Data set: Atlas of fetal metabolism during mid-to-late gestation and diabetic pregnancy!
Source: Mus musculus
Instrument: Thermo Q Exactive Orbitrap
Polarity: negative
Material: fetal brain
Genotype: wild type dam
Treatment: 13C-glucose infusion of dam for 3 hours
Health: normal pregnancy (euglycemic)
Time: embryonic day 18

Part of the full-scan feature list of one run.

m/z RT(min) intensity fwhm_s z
80.9151 6.49 1.7e5 26 -
78.9172 6.49 1.5e5 26 -
258.9808 6.49 1.1e5 19 1
359.0461 6.49 9.0e4 22 -
146.0804 6.49 8.3e4 28 -
257.0764 6.49 8.2e4 22 -
198.0698 6.49 7.5e4 16 -
271.9584 6.49 6.2e4 26 -
269.9604 6.49 6.1e4 26 -
282.1179 6.49 4.4e4 29 -
219.0352 6.49 3.8e4 19 -
377.0565 6.49 3.3e4 22 -
125.0338 6.49 3.3e4 25 -
220.0381 6.49 3.0e4 22 -
456.1282 6.49 2.8e4 22 -
192.9865 6.49 2.6e4 13 -
96.9916 6.49 1.5e4 16 -
94.9685 6.49 1.3e4 22 -
293.0531 6.54 1.2e5 22 -
218.0413 6.54 9.9e4 19 -
221.0511 6.54 9.9e4 32 -
206.7874 6.54 6.0e4 13 -
303.0001 6.54 4.6e4 19 -
158.8448 6.54 4.2e4 13 -
254.8806 6.54 4.1e4 26 -
226.9590 6.54 4.0e4 29 -
295.0498 6.54 3.7e4 13 -
252.8825 6.54 3.7e4 22 -
204.7899 6.54 3.4e4 13 -
312.9068 6.54 3.4e4 13 -
96.9575 6.54 3.4e4 16 -
223.0483 6.54 3.3e4 19 -
211.0819 6.54 3.2e4 22 -
136.8756 6.54 2.6e4 13 -
288.9551 6.54 1.5e4 13 -
265.0009 6.54 1.5e4 13 -
92.9263 6.59 1.3e5 22 -
94.9234 6.59 9.7e4 22 -
165.0323 6.59 6.9e4 26 -
239.1135 6.59 6.6e4 19 -
201.8002 6.59 6.3e4 16 -
257.8177 6.59 5.6e4 16 -
255.8206 6.59 5.1e4 16 -
224.0112 6.59 4.9e4 22 -
254.6962 6.59 3.7e4 22 -
272.0529 6.59 3.5e4 26 -
152.8819 6.59 3.3e4 13 -
183.0298 6.59 3.1e4 51 -
179.8402 6.59 2.8e4 13 -
74.9602 6.59 2.6e4 19 -
94.9913 6.59 2.5e4 54 -
182.9456 6.59 2.2e4 101 -
290.9528 6.59 1.7e4 13 -
258.0725 6.59 1.5e4 28 -
304.0142 6.65 7.1e4 19 -
132.8660 6.65 5.9e4 41 -
196.0633 6.65 5.8e4 26 -
306.0111 6.65 5.2e4 19 -
403.5530 6.65 4.8e4 23 -
190.0493 6.65 3.8e4 22 -
808.1147 6.65 3.6e4 16 -
134.8631 6.65 3.5e4 38 -
96.9713 6.65 3.1e4 13 -
247.0026 6.65 3.0e4 26 -
369.0826 6.65 2.6e4 22 -
170.8315 6.65 2.5e4 13 -
327.0846 6.65 2.3e4 19 -
326.0628 6.70 1.2e5 16 -
262.9945 6.70 1.2e5 19 -
260.9965 6.70 1.1e5 19 -
348.0851 6.70 9.6e4 19 -
227.0066 6.70 6.7e4 26 -
226.9563 6.70 5.5e4 22 -
280.1021 6.70 3.8e4 13 -
325.0928 6.70 3.4e4 16 -
288.9914 6.70 2.4e4 29 -
139.9826 6.70 2.2e4 19 -
191.0654 6.70 2.0e4 19 -
364.9827 6.70 1.9e4 16 -
185.0107 6.76 2.0e5 19 -
187.0901 6.76 1.7e5 22 -
210.9299 6.76 1.5e5 26 -
244.0215 6.76 1.2e5 19 -
178.0048 6.76 1.2e5 13 -
225.0638 6.76 1.2e5 19 -
311.1069 6.76 1.1e5 16 -
344.0733 6.76 9.4e4 13 -
371.1341 6.76 9.3e4 16 -
220.0566 6.76 8.9e4 19 -
366.0551 6.76 8.3e4 16 -
305.0430 6.76 8.0e4 53 -
245.0055 6.76 7.6e4 32 -
131.0444 6.76 7.2e4 22 -
118.0447 6.76 6.5e4 16 -
418.1096 6.76 6.2e4 16 -
285.0439 6.76 5.6e4 16 -
373.0967 6.76 5.5e4 19 -
381.0822 6.76 5.3e4 19 -
286.9104 6.76 4.8e4 23 -
184.0801 6.76 4.6e4 22 -
363.0206 6.76 4.6e4 13 -
88.0023 6.76 4.5e4 85 -
132.0648 6.76 4.4e4 19 -
246.0185 6.76 4.3e4 22 -
209.9323 6.76 3.2e4 19 -
355.1030 6.76 2.6e4 19 -
290.9893 6.76 2.5e4 29 -
72.9914 6.76 2.3e4 63 -
337.0395 6.76 2.1e4 19 -
247.0389 6.81 1.8e5 16 1
195.0088 6.81 1.6e5 13 -
381.0290 6.81 1.4e5 32 -
72.0074 6.81 1.3e5 19 -
144.0045 6.81 9.5e4 26 -
288.1185 6.81 9.4e4 22 -
308.1139 6.81 8.9e4 19 -
195.0784 6.81 8.7e4 19 -
158.0417 6.81 8.2e4 16 -
114.0290 6.81 8.0e4 16 -
247.0489 6.81 7.7e4 16 -
329.1369 6.81 7.5e4 13 -
292.0146 6.81 7.4e4 13 -
274.1758 6.81 7.3e4 16 -
195.1210 6.81 6.1e4 16 -
249.0553 6.81 6.0e4 16 -
227.0317 6.81 5.7e4 32 -
214.9942 6.81 5.5e4 19 -
306.1484 6.81 5.4e4 13 -
320.9994 6.81 4.7e4 16 -
344.1080 6.81 4.5e4 13 -
349.0615 6.81 4.3e4 13 -
140.0310 6.81 4.0e4 13 -
97.0025 6.81 3.8e4 13 -
500.1228 6.81 3.2e4 13 -
191.0270 6.81 3.1e4 26 -
202.0315 6.81 2.9e4 13 -
228.0624 6.81 2.8e4 19 -
174.0066 6.81 2.7e4 16 -
187.0706 6.81 2.7e4 22 -
321.0459 6.81 2.7e4 22 -
250.0488 6.81 2.6e4 19 -
158.0290 6.81 2.5e4 16 -
248.0694 6.81 2.4e4 13 -
390.9792 6.81 2.2e4 19 -
398.0552 6.81 2.1e4 26 -
313.0023 6.81 2.0e4 13 -
276.0933 6.86 1.8e5 16 -
300.1186 6.86 1.4e5 19 -
299.0230 6.86 1.2e5 22 -
74.0231 6.86 1.2e5 19 -
309.0922 6.86 1.2e5 19 -
256.0482 6.86 1.2e5 32 -
391.1072 6.86 1.1e5 16 -
118.0350 6.86 1.0e5 16 -
328.1229 6.86 9.7e4 13 -
322.0932 6.86 9.1e4 16 -
377.1280 6.86 8.4e4 16 -
146.0439 6.86 8.4e4 19 -
198.0595 6.86 7.3e4 16 -
201.0694 6.86 6.9e4 16 -
209.0650 6.86 6.5e4 19 -
368.1223 6.86 6.4e4 16 -
384.1173 6.86 6.2e4 13 -
298.1126 6.86 5.5e4 22 -
319.0015 6.86 5.4e4 13 -
376.9998 6.86 5.4e4 19 -
134.8928 6.86 5.4e4 35 -
405.0861 6.86 5.0e4 16 -
429.1381 6.86 4.7e4 13 -
134.0438 6.86 4.5e4 16 -
119.0463 6.86 4.0e4 13 -
118.0548 6.86 3.2e4 13 -
375.1121 6.86 3.0e4 16 -
321.0952 6.86 3.0e4 29 -
401.0913 6.86 2.7e4 13 -
186.0866 6.86 2.6e4 22 -
208.0447 6.86 2.3e4 41 -
184.9317 6.86 2.1e4 171 -
401.0548 6.91 1.8e5 22 -
431.1015 6.91 1.8e5 16 -
433.1105 6.91 1.7e5 13 -
149.0436 6.91 1.4e5 25 -
79.9551 6.91 1.3e5 13 -
443.1186 6.91 1.2e5 16 -
195.0587 6.91 1.0e5 13 -
297.9710 6.91 1.0e5 13 -
302.0713 6.91 9.0e4 13 -
399.0926 6.91 8.9e4 22 -
405.1227 6.91 8.1e4 16 -
449.1124 6.91 8.0e4 16 -
357.0654 6.91 7.7e4 48 -
384.0478 6.91 6.9e4 53 -
396.0162 6.91 6.4e4 22 -
286.9764 6.91 6.2e4 24 -
177.0387 6.91 6.1e4 16 -
369.0652 6.91 5.9e4 16 -
195.0616 6.91 4.5e4 13 -
366.1190 6.91 4.5e4 13 -
386.0916 6.91 3.5e4 13 -
341.0704 6.91 3.4e4 13 -
244.0923 6.91 2.2e4 13 -
314.0170 6.97 1.6e5 22 -
334.0794 6.97 1.5e5 16 -
231.0971 6.97 8.3e4 25 -
646.0448 6.97 8.2e4 13 -
383.0984 6.97 2.8e4 13 -
320.0636 7.02 1.8e5 19 -
168.0413 7.02 1.2e5 30 -
143.0331 7.02 7.0e4 22 -
367.0995 7.02 4.9e4 13 -
182.8963 7.02 4.8e4 72 -
999.1047 7.07 1.7e5 15 -
811.5831 7.07 5.6e4 12 -
123.9805 7.07 5.5e4 18 -
221.0651 7.07 4.7e4 19 -
249.1245 7.12 1.7e5 18 -
167.9954 7.12 1.6e5 24 -
226.0469 7.12 1.5e5 18 -
149.9847 7.12 1.0e5 34 -
106.9784 7.12 1.0e5 15 -
254.0325 7.12 9.9e4 34 -
207.9880 7.12 9.4e4 30 -
812.5798 7.12 5.7e4 12 -
756.1495 7.17 1.2e5 12 -
125.9857 7.17 1.2e5 21 -
81.9511 7.17 1.2e5 21 -
334.0431 7.17 1.1e5 30 -
253.0120 7.17 1.1e5 15 -
128.0057 7.17 1.0e5 24 -
310.0891 7.17 8.8e4 21 -
299.0996 7.17 8.7e4 21 -
460.1074 7.17 5.6e4 19 -
294.0271 7.17 5.3e4 27 -
503.0389 7.17 3.9e4 18 -
423.0928 7.22 1.3e5 18 -
363.0718 7.22 1.2e5 15 -
637.1914 7.22 1.0e5 12 -
103.9971 7.22 9.7e4 443 -
757.1279 7.22 8.6e4 12 -
242.0784 7.22 7.5e4 21 -
182.9545 7.22 7.2e4 212 -
272.9984 7.22 7.0e4 27 -
182.9902 7.22 6.3e4 103 -
93.9708 7.22 6.0e4 24 -
252.0137 7.22 4.7e4 15 -
761.1853 7.27 2.0e5 21 -
382.0605 7.27 1.2e5 24 -
236.0031 7.27 1.2e5 27 -
550.0645 7.27 1.0e5 12 -
126.9981 7.27 9.6e4 24 -
73.5669 7.27 6.5e4 31 -
183.0278 7.27 5.7e4 115 -
277.0571 7.32 1.9e5 21 -
299.0304 7.32 1.9e5 21 -
556.1199 7.32 1.8e5 18 -
88.0294 7.32 1.6e5 18 -
353.0940 7.32 1.3e5 18 -
886.1991 7.32 1.3e5 15 -
402.1621 7.32 1.1e5 18 -
131.0331 7.32 9.4e4 50 -
162.9561 7.32 8.5e4 582 -
89.0357 7.32 8.2e4 21 -
88.0280 7.32 5.1e4 24 -
145.0537 7.37 1.9e5 12 -
238.0188 7.37 1.7e5 28 -
392.1989 7.37 1.7e5 15 -
124.0270 7.37 1.6e5 18 -
113.0225 7.37 1.3e5 37 -
432.1249 7.37 1.3e5 15 -
321.1034 7.37 1.2e5 24 -
145.0652 7.37 1.1e5 19 -
310.1238 7.37 1.1e5 19 -
278.0323 7.37 1.0e5 37 -
337.0878 7.37 9.7e4 40 -
407.1977 7.37 9.6e4 12 -
681.1344 7.37 8.6e4 15 -
201.0192 7.37 7.8e4 28 -
283.1121 7.37 6.6e4 15 -
316.1441 7.37 4.4e4 12 -
276.1295 7.42 1.9e5 19 -
146.0573 7.42 1.8e5 22 -
152.0423 7.42 1.8e5 25 -
88.0412 7.42 1.6e5 21 -
71.0122 7.42 1.6e5 33 -
304.0768 7.42 1.4e5 19 -
130.0561 7.42 1.3e5 12 -
341.1479 7.42 1.2e5 19 -
322.0871 7.42 1.1e5 15 -
83.0121 7.42 8.4e4 37 -
125.0337 7.42 8.0e4 16 -
182.9692 7.42 7.1e4 137 -
687.1891 7.42 7.0e4 12 -
292.0571 7.42 6.7e4 22 -
892.2544 7.42 6.3e4 12 -
557.1392 7.42 5.8e4 15 -
169.0061 7.42 4.9e4 13 -
175.0438 7.47 1.7e5 25 -
145.0791 7.47 1.6e5 22 -
145.0420 7.47 1.6e5 16 -
145.0660 7.47 1.6e5 13 -
522.0845 7.47 1.2e5 19 -
88.0303 7.47 1.2e5 22 -
73.5676 7.47 1.2e5 19 -
319.0765 7.47 8.4e4 22 -
322.0196 7.47 7.6e4 22 -
838.1285 7.47 7.0e4 13 -
85.9987 7.47 7.0e4 16 -
366.0382 7.47 6.7e4 31 -
185.0743 7.47 4.8e4 13 -
91.0293 7.47 3.2e4 19 -
121.0390 7.53 1.1e5 25 -
361.0454 7.53 1.0e5 31 -
145.0488 7.53 8.9e4 33 -
167.0417 7.53 8.4e4 22 -
96.9756 7.53 7.3e4 74 -
413.1542 7.53 6.5e4 25 -
159.0648 7.53 3.1e4 16 -
365.1333 7.58 1.3e5 25 -
153.0343 7.58 1.1e5 13 -
188.1020 7.58 9.9e4 19 -
174.9632 7.63 1.9e5 15 -
218.0653 7.63 1.9e5 25 -
129.0367 7.63 1.8e5 22 -
471.1021 7.63 1.6e5 22 -
339.0829 7.63 1.4e5 18 -
378.0703 7.63 1.1e5 31 -
254.6963 7.63 9.3e4 15 -
253.0006 7.63 8.3e4 37 -
556.1021 7.63 6.0e4 13 -
221.0754 7.63 5.9e4 12 -
219.0686 7.63 5.7e4 15 -
321.1286 7.63 5.6e4 22 -
220.0720 7.63 5.6e4 15 -
193.0219 7.63 5.3e4 18 -
196.0271 7.63 3.8e4 15 -
261.1483 7.63 3.0e4 12 -
382.5481 7.68 1.7e5 15 -
401.0546 7.68 1.4e5 40 -
766.1039 7.68 1.2e5 18 -
339.0616 7.68 1.1e5 15 -
481.0976 7.68 9.7e4 15 -
393.0460 7.68 8.0e4 28 -
153.5308 7.68 7.1e4 21 -
135.5389 7.68 7.0e4 18 -
276.1086 7.68 5.0e4 21 -
74.0225 7.68 4.6e4 25 -
158.1251 7.68 3.4e4 15 -
291.0759 7.68 2.9e4 12 -
307.1129 7.74 1.9e5 21 -
272.0874 7.74 1.7e5 21 -
313.1267 7.74 1.6e5 15 -
328.0565 7.74 1.5e5 18 -
264.1075 7.74 1.5e5 21 -
353.0707 7.74 1.3e5 21 -
444.1694 7.74 1.3e5 21 1
328.1260 7.74 9.7e4 15 -
76.5188 7.74 6.7e4 18 -
289.0688 7.74 6.7e4 21 -
498.1006 7.74 6.3e4 12 -
324.0921 7.74 4.8e4 12 -
263.0077 7.74 4.7e4 15 -
295.0919 7.74 4.4e4 15 -
163.0232 7.74 4.3e4 21 -
143.0442 7.74 4.2e4 18 -
166.0160 7.74 4.0e4 21 -
355.0768 7.74 3.7e4 18 -
186.1121 7.74 3.6e4 24 -
237.0898 7.74 3.1e4 52 -
340.0770 7.78 1.9e5 15 -
146.0371 7.78 1.9e5 21 -
146.0907 7.78 1.9e5 21 -
281.0434 7.78 1.9e5 18 -
323.0793 7.78 1.8e5 15 -
147.0409 7.78 1.4e5 12 -
145.9984 7.78 1.4e5 12 -
306.0140 7.78 1.3e5 24 -
225.0977 7.78 1.0e5 27 -
148.0440 7.78 9.5e4 15 -
704.1941 7.78 9.1e4 15 -
191.0648 7.78 8.3e4 12 -
341.0807 7.78 8.1e4 12 -
148.0985 7.78 7.0e4 18 -
147.0948 7.78 6.6e4 15 -
358.0891 7.78 6.4e4 15 -
129.5389 7.78 5.8e4 18 -
236.0289 7.78 5.5e4 21 -
796.2215 7.78 5.4e4 12 -
96.9756 7.78 5.2e4 93 -
170.0443 7.78 4.3e4 12 -
144.0647 7.78 3.5e4 18 -
218.0289 7.78 3.3e4 18 -
193.0339 7.78 2.9e4 21 -
148.0310 7.83 2.0e5 18 1
95.9599 7.83 1.9e5 12 -
361.0995 7.83 1.2e5 18 -
320.0603 7.83 1.1e5 15 -
99.0433 7.83 9.3e4 21 -
146.0325 7.83 8.5e4 15 -
149.0479 7.83 8.4e4 18 -
363.1058 7.83 7.7e4 15 -
